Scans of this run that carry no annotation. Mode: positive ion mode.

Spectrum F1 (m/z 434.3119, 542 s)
Top (>60%): 376.3154, 416.3889
Mid (5-25%): 262.9725, 321.1534, 323.0500, 350.3387, 374.3242, 375.3383, 377.2045, 378.3420, 389.3748, 402.7123, 415.4134, 417.3206

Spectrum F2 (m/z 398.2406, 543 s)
Top (>60%): 380.2829, 381.3391
High (25-60%): 265.2501, 337.7124, 338.4044, 340.3599, 353.2826
Mid (5-25%): 128.9145, 207.1400, 299.2580, 324.3026, 336.4158, 363.4034, 366.3825

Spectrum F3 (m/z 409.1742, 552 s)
Top (>60%): 392.2687, 394.2814
High (25-60%): 391.2771
Mid (5-25%): 255.1433, 307.2196, 308.2136, 327.1913, 336.2099, 349.2389, 351.1859, 373.2986, 374.3926, 390.3120, 393.3821

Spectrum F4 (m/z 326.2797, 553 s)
Top (>60%): 97.0647, 105.0332, 172.1529, 266.9886, 308.2604
High (25-60%): 109.1016, 119.8634, 154.1230, 164.9205, 280.2388, 290.2244, 291.1923, 301.9321, 308.2174

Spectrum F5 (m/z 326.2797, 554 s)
Top (>60%): 308.3066
High (25-60%): 309.2630
Mid (5-25%): 105.0784, 184.1825, 205.1252, 250.9565, 254.2408, 268.2642, 280.2180, 290.1931, 291.1093, 294.2332, 295.2948, 298.3612

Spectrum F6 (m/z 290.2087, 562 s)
Top (>60%): 290.2091
Low (<5%): 149.0597

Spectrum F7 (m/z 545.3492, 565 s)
Top (>60%): 413.2871, 485.3455
High (25-60%): 118.0337, 128.9541, 351.9416, 355.2465, 399.1054, 471.3289, 511.2732
Mid (5-25%): 112.8715

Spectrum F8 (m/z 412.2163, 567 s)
Top (>60%): 394.3065
High (25-60%): 292.2744, 329.1446, 337.2801, 338.1722, 351.2582, 393.2453, 395.3693
Mid (5-25%): 312.2665, 327.0062, 328.2083, 330.2345, 339.1912, 374.3278

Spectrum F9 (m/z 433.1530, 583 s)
Top (>60%): 377.0791
High (25-60%): 279.0594, 320.9967
Mid (5-25%): 215.0580, 222.9866, 244.9391, 335.1407, 387.2092, 388.1947, 415.3370, 433.1575
Low (<5%): 158.9939, 376.2197, 416.3476

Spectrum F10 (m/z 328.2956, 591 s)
Top (>60%): 105.0334, 250.0947
High (25-60%): 106.0368, 149.0598, 150.0634, 249.0916
Mid (5-25%): 91.0539, 171.0443, 172.0481, 226.8863, 256.1992, 274.2099, 292.2255, 310.2737

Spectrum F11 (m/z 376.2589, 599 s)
Top (>60%): 293.1835, 319.1130, 320.1169, 358.2479
High (25-60%): 302.1569
Mid (5-25%): 209.1799, 275.2137, 291.2167, 292.1452, 318.2844, 331.1692, 359.3057
Low (<5%): 274.2239, 306.2440

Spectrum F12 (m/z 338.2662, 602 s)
Top (>60%): 320.3032
High (25-60%): 321.2708
Mid (5-25%): 123.1204, 150.1973, 156.1488, 211.0892, 278.2032, 280.2873, 282.1454, 292.0797, 296.2417, 302.3582, 306.1221, 324.3007

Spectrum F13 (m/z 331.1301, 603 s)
Top (>60%): 174.9753, 275.0543
High (25-60%): 231.0855, 313.2226
Mid (5-25%): 82.9805, 149.0917, 181.0975, 209.1294, 227.1046, 247.1774, 270.2725, 271.2740, 312.3130
Low (<5%): 253.0065

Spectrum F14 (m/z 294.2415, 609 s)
Top (>60%): 294.2412
High (25-60%): 277.2168
Mid (5-25%): 259.2063
Low (<5%): 121.1014, 135.1171, 161.1328, 175.1484, 179.1431, 187.1487, 221.1906, 231.2111, 241.1955, 249.2220, 276.2325

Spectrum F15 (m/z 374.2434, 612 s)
Top (>60%): 138.0631, 290.2300, 356.3487, 357.3524
High (25-60%): 291.2449, 314.1875, 316.3095, 336.2990, 339.2109, 355.3988
Mid (5-25%): 300.2161, 301.0989, 333.2919, 338.4094

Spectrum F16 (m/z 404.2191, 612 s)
Top (>60%): 233.1175, 292.2027, 320.1974, 386.2771
High (25-60%): 95.0280, 123.0663, 128.9530, 173.0649, 318.2052, 320.1616, 344.1572, 349.0596, 376.2536, 386.2337

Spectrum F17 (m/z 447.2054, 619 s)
Top (>60%): 353.1882, 447.2064
High (25-60%): 165.0315, 391.1438
Mid (5-25%): 241.0630, 297.1253
Low (<5%): 95.0255, 147.1169, 161.0729, 315.2328, 335.0802, 412.3220, 413.3062, 430.3355

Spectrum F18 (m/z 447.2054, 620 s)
Top (>60%): 353.1579, 391.1473
High (25-60%): 430.3412
Mid (5-25%): 141.1289, 429.2869, 431.1731
Low (<5%): 289.1233, 307.1189, 318.3122, 335.1693, 349.2623, 354.2472, 387.1162, 413.4196

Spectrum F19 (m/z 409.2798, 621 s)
Top (>60%): 391.3145
High (25-60%): 392.3382
Mid (5-25%): 242.0932, 293.2240, 310.3109, 311.2735, 321.3293, 335.2623, 349.3150, 351.3302, 356.3485, 363.3024, 373.3909, 374.3845

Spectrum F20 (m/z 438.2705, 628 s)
Top (>60%): 309.2007
High (25-60%): 308.1971, 375.2482, 393.2587
Mid (5-25%): 128.9544, 142.9482, 318.2440, 356.1903, 374.1985, 374.2404, 392.2600, 410.2768, 438.2664
Low (<5%): 340.1630

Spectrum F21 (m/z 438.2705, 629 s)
Top (>60%): 393.3192, 421.3130
Mid (5-25%): 318.3290, 392.4041, 420.3612
Low (<5%): 319.2704, 378.3557, 380.1195, 419.4516

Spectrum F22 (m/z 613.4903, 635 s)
Top (>60%): 318.2895
High (25-60%): 595.4035
Mid (5-25%): 357.0644, 358.0605, 359.0797, 459.4518, 474.3740, 496.4138, 531.3572, 553.3540, 555.4398, 569.3067, 596.4014, 598.4651

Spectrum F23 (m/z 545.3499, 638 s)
Top (>60%): 527.3959
Mid (5-25%): 249.9975, 351.2887, 448.1456, 451.3216, 460.2205, 462.3495, 464.3831, 469.2864, 485.3310, 487.4035, 499.0657, 510.3660, 528.2272

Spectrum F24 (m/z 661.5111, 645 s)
Top (>60%): 522.3861, 643.5386
Mid (5-25%): 474.4051, 549.4905, 587.4734
Low (<5%): 614.6169

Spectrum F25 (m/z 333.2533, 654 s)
Top (>60%): 315.2327
Mid (5-25%): 149.1147, 163.1452, 211.1270, 245.3014, 250.1768, 259.1977, 261.2321, 273.2272, 275.2101, 277.2058, 287.2616, 297.2791, 316.0325

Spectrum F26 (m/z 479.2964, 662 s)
Top (>60%): 392.2744, 461.4161
High (25-60%): 367.3015, 419.2419, 421.2738, 434.3578
Mid (5-25%): 325.3216, 377.4182, 380.2225, 391.3495, 394.1544, 443.5052, 460.5332, 462.3567

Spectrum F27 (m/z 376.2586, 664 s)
Top (>60%): 293.2376, 318.2729, 358.3084
High (25-60%): 274.1750, 291.2264, 292.2126, 302.1217
Mid (5-25%): 209.2205, 275.2451, 306.1933, 317.3149, 319.2296, 320.2509, 359.3290

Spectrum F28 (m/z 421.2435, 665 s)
Top (>60%): 376.2600
High (25-60%): 291.1945
Mid (5-25%): 321.1440, 375.2523
Low (<5%): 128.9537, 146.9825, 155.0108, 235.1194, 236.1272, 253.1292, 320.1851, 337.1857, 339.2082

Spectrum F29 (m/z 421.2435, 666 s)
Top (>60%): 319.2038
Mid (5-25%): 337.1811, 375.2977, 376.3394
Low (<5%): 235.1387, 291.2577, 320.2408, 403.3188, 404.3063

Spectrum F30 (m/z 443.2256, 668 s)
Top (>60%): 233.1915, 425.4763
High (25-60%): 195.0493, 358.2576, 369.2975, 383.3465, 396.6509, 411.2987, 424.8510, 426.4676
Mid (5-25%): 344.2242, 385.3214, 387.1628, 397.4289

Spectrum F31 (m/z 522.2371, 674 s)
Top (>60%): 449.1904
High (25-60%): 504.5649, 505.3261
Mid (5-25%): 318.2421, 392.2014, 436.9275, 440.2565, 462.2850, 464.3605, 466.2241, 478.2689, 503.7617
Low (<5%): 227.0465, 451.5032

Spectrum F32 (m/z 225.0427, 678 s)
Top (>60%): 207.2133
High (25-60%): 105.0322, 209.0600
Mid (5-25%): 109.1311, 113.1105, 123.1592, 125.1097, 141.1883, 151.0977, 167.1222, 169.1222, 184.0229, 189.2230, 208.1992

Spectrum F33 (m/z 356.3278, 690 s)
Top (>60%): 270.1332, 318.2396
High (25-60%): 103.0754, 149.0592, 193.1027
Mid (5-25%): 154.8610, 163.8434, 268.2428, 304.2259, 326.7659

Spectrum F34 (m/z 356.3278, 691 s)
Top (>60%): 338.3207
Mid (5-25%): 102.9869, 199.0389, 233.1123, 234.1571, 256.1735, 270.2623, 286.1152, 296.1979, 300.1447, 311.2647, 320.3828, 326.2511, 339.2532

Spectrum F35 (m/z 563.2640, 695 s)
Top (>60%): 507.1835, 545.3791
High (25-60%): 505.4830, 546.4730
Mid (5-25%): 424.3954, 461.3923, 479.2559, 501.4609, 503.2320, 516.3727, 519.1311, 527.1832, 531.5752, 544.5228

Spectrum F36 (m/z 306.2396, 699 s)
Top (>60%): 306.2407
Low (<5%): 222.1242, 223.1082, 288.2327

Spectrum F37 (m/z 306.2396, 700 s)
Top (>60%): 252.1912, 288.1824
High (25-60%): 289.3025
Mid (5-25%): 148.9581, 183.1514, 208.1609, 222.1563, 223.2069, 231.2491, 250.1747, 271.2654
Low (<5%): 163.1005, 166.1649, 209.2560

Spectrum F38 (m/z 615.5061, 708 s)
Top (>60%): 320.3480
High (25-60%): 318.2739
Mid (5-25%): 319.3258, 502.5992, 539.4058, 557.3951, 571.4004, 579.6424, 587.7273, 597.2986, 598.3961
Low (<5%): 531.3634, 555.2256, 580.6890

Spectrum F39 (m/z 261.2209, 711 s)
Top (>60%): 243.1660
Mid (5-25%): 121.0352, 135.0566, 147.0316, 149.0444, 161.0524, 163.0868, 173.0797, 177.1028, 187.0680, 233.1725
Low (<5%): 145.0019, 159.0569, 175.0827

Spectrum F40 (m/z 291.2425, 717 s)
Top (>60%): 169.0970, 273.2176
High (25-60%): 274.2260
Mid (5-25%): 149.1081, 151.1539, 179.1756, 221.1921, 233.1680, 235.1122, 249.2874, 259.2681
Low (<5%): 135.0905, 245.1924, 275.3093

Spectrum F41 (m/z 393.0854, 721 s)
Top (>60%): 337.0242, 393.0870
High (25-60%): 308.1973
Mid (5-25%): 307.1853, 374.2441
Low (<5%): 151.0157, 163.0157, 175.0156, 207.1133, 239.0471, 290.1834, 306.1816, 309.2018, 375.2474

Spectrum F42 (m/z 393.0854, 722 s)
Top (>60%): 374.2978
High (25-60%): 308.2200, 337.0632, 375.2881
Mid (5-25%): 290.1576, 294.2852, 307.2057, 309.2154, 376.3096
Low (<5%): 289.1729, 291.2280, 306.2713, 333.2401, 364.3824

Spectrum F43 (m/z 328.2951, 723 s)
Top (>60%): 311.2397
High (25-60%): 292.2434, 310.2125
Mid (5-25%): 105.0162, 286.2542, 293.2739
Low (<5%): 197.1023, 209.1520, 213.1617, 227.2007, 258.2209, 268.3346, 282.1543, 283.1959

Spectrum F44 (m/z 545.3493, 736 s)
Top (>60%): 527.4978
High (25-60%): 405.6958, 485.2513, 487.2975, 526.3556, 528.4097
Mid (5-25%): 249.9076, 337.2102, 445.4736, 463.7365, 469.5147, 471.4786, 489.2399, 509.4168

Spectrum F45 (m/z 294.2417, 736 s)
Top (>60%): 277.2170, 294.2413
High (25-60%): 170.1180
Mid (5-25%): 107.0857, 151.1122, 152.1075, 153.0915, 161.1329, 179.1436, 231.2115, 241.1957, 249.2223, 259.2065
Low (<5%): 135.1172

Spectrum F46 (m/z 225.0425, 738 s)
Top (>60%): 207.2029
High (25-60%): 189.1441, 208.1618
Mid (5-25%): 109.0737, 123.0728, 165.1939, 179.1398, 190.1887, 209.0077
Low (<5%): 85.0555, 105.0451, 137.1350, 151.0592, 206.1647

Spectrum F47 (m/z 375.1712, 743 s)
Top (>60%): 319.1098, 375.1728
High (25-60%): 263.0473

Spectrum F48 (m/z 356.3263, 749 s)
Top (>60%): 318.2846, 338.2035
High (25-60%): 233.1233, 234.0989, 339.3231
Mid (5-25%): 103.0577, 238.2232, 256.0304, 268.1595, 283.2324, 284.1587, 292.2840, 310.0122, 313.1756

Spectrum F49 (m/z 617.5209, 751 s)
Top (>60%): 320.2607, 559.4077
High (25-60%): 532.1702, 545.3686, 599.6785, 600.5131
Mid (5-25%): 371.2398, 519.4167, 533.1376, 555.1378, 557.4966, 573.9161, 585.4588, 601.4828

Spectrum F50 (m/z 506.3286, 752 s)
Top (>60%): 376.1756, 377.1788
High (25-60%): 433.2414
Mid (5-25%): 128.9537, 164.9210, 320.1134, 321.1159, 375.1725, 432.2389, 489.3029
Low (<5%): 191.1422, 319.1079, 342.2388, 428.6586

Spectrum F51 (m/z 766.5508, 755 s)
Top (>60%): 487.3225
High (25-60%): 431.2437
Mid (5-25%): 375.1407
Low (<5%): 280.2338, 486.0089, 748.6792

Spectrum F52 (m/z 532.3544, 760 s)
Top (>60%): 487.3502
High (25-60%): 431.2795
Mid (5-25%): 515.4232, 532.3560
Low (<5%): 375.2899, 486.1041, 514.4387

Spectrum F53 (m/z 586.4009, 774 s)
Top (>60%): 487.2693, 569.3349
High (25-60%): 194.9686, 387.2400, 473.5426, 568.2327
Mid (5-25%): 307.1834, 392.3846, 431.2945, 523.5738, 526.2510, 551.2926, 570.3812, 571.5803

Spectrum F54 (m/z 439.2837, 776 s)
Top (>60%): 421.3703
High (25-60%): 379.3473
Mid (5-25%): 138.0580, 185.1956, 233.2158, 317.3719, 349.3217, 365.3525, 367.3928, 381.3438, 393.4154, 403.3694, 411.4409, 422.4600

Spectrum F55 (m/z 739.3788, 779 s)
Top (>60%): 442.2481, 545.4234
High (25-60%): 253.1138, 681.3672, 721.4106
Mid (5-25%): 320.2888, 439.4139, 443.3425, 503.4376, 654.3699, 679.5491, 695.3273, 704.3038, 711.4827

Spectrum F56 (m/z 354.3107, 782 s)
Top (>60%): 103.0169, 318.2626
High (25-60%): 174.9897, 336.2887
Mid (5-25%): 256.2584, 295.2518, 296.2104, 337.3179
Low (<5%): 212.1723, 238.2433, 253.1808, 279.1662, 294.3324, 319.1988

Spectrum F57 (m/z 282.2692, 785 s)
Top (>60%): 264.2245, 265.1948
High (25-60%): 246.2028, 247.2087
Low (<5%): 150.0540, 166.0555, 180.1794, 184.1002, 185.1872, 211.2338, 222.1986, 225.1313, 245.1598, 263.2636

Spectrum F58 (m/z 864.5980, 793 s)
Top (>60%): 509.3395, 679.6141, 806.5840
High (25-60%): 320.2236, 567.4127, 777.7033, 846.1459, 846.9242, 847.6936
Mid (5-25%): 510.3572, 531.3207, 626.4371, 637.6998, 805.4201

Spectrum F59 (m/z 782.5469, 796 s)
Top (>60%): 296.2131
Mid (5-25%): 278.2158, 279.1431, 487.2026, 764.6552
Low (<5%): 243.1811, 261.2416, 295.3357, 375.2051, 431.3344, 489.1010, 723.6553, 726.7228, 765.6172

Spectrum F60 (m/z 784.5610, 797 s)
Top (>60%): 280.2051, 298.2020
High (25-60%): 296.2195, 297.2536, 487.3525, 766.5725
Mid (5-25%): 207.8636, 263.2437, 585.3373, 724.6285, 725.6142, 728.5165, 765.6246, 767.5497

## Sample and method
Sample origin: Homo sapiens
Mass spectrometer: LTQ Orbitrap Velos
Sample: time: 12 hours; material: Calu-3 2B4 cells; treatment: MERS-CoV delta4b mutant infection; method: lipidomics, positive mode
Data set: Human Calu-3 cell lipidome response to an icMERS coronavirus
